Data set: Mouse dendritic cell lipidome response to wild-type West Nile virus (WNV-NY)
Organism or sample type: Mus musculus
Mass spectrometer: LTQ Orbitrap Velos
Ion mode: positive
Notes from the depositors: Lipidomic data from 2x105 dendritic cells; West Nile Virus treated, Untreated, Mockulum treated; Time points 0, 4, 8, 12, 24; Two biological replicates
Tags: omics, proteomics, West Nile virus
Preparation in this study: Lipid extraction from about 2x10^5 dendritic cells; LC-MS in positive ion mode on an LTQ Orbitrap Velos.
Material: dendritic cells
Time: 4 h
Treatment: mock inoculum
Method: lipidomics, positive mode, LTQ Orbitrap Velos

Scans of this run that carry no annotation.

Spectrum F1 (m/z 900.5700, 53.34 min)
408.1120[51]
463.1645[71]
539.3900[44]
623.3602[54]
665.0177[45]
712.5466[52]
732.5916[48]
782.6412[78]
882.5830[58]
883.6954[100]

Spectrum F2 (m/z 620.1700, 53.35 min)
239.0458[4]
279.0594[5]
295.0633[5]
320.9736[5]
351.2417[6]
377.0681[14]
433.1660[100]
453.1026[6]
509.1958[13]
565.2724[15]

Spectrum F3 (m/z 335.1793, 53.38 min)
204.9730[4]
213.1105[5]
215.1844[8]
223.0108[24]
243.1591[40]
271.1897[33]
277.0921[10]
279.1128[100]
281.1893[6]
305.1359[3]

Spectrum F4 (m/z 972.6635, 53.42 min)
618.0580[13]
621.3903[100]
810.7539[19]
878.7281[13]
887.3075[11]
919.9299[11]
937.6527[12]
943.0389[36]
954.8324[18]
963.3292[15]

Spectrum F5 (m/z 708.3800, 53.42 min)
184.0746[67]
185.0779[15]
271.2069[7]
279.1161[7]
335.1781[12]
433.1547[13]
509.1889[43]
551.3353[6]
565.2516[9]
621.3152[100]

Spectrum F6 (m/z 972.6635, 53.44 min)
575.4962[11]
621.3825[100]
747.7913[22]
756.6854[30]
865.7521[11]
889.7400[14]
909.5951[12]
940.4777[13]
954.7340[20]
955.7434[11]

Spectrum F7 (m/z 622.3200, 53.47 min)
147.1179[4]
189.1651[1]
244.9991[3]
279.1168[1]
295.1116[2]
377.0951[3]
433.1573[30]
434.1603[14]
510.1912[1]
622.3186[100]

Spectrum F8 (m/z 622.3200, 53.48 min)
271.1813[8]
272.2538[12]
335.1590[10]
336.1749[12]
433.1801[47]
434.1756[15]
509.2585[21]
510.2288[38]
565.2997[27]
566.2924[100]

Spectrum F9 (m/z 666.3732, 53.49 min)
215.1445[3]
223.0533[5]
271.2075[8]
279.1165[11]
335.1795[10]
433.1570[8]
453.1259[10]
509.1889[42]
565.2520[13]
621.3146[100]

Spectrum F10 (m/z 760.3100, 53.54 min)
184.0748[43]
314.3077[42]
508.0243[2]
760.3079[100]

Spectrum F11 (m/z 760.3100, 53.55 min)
183.9709[89]
268.2419[7]
314.2553[100]
315.1312[4]
507.9886[31]
520.0328[5]
550.1844[5]
704.4548[4]
742.6414[5]

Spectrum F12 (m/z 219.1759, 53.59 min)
98.9656[13]
135.0322[23]
137.1103[15]
141.0182[100]
149.1355[23]
151.0304[13]
163.1424[66]
177.0163[14]
191.0886[10]
203.2105[37]
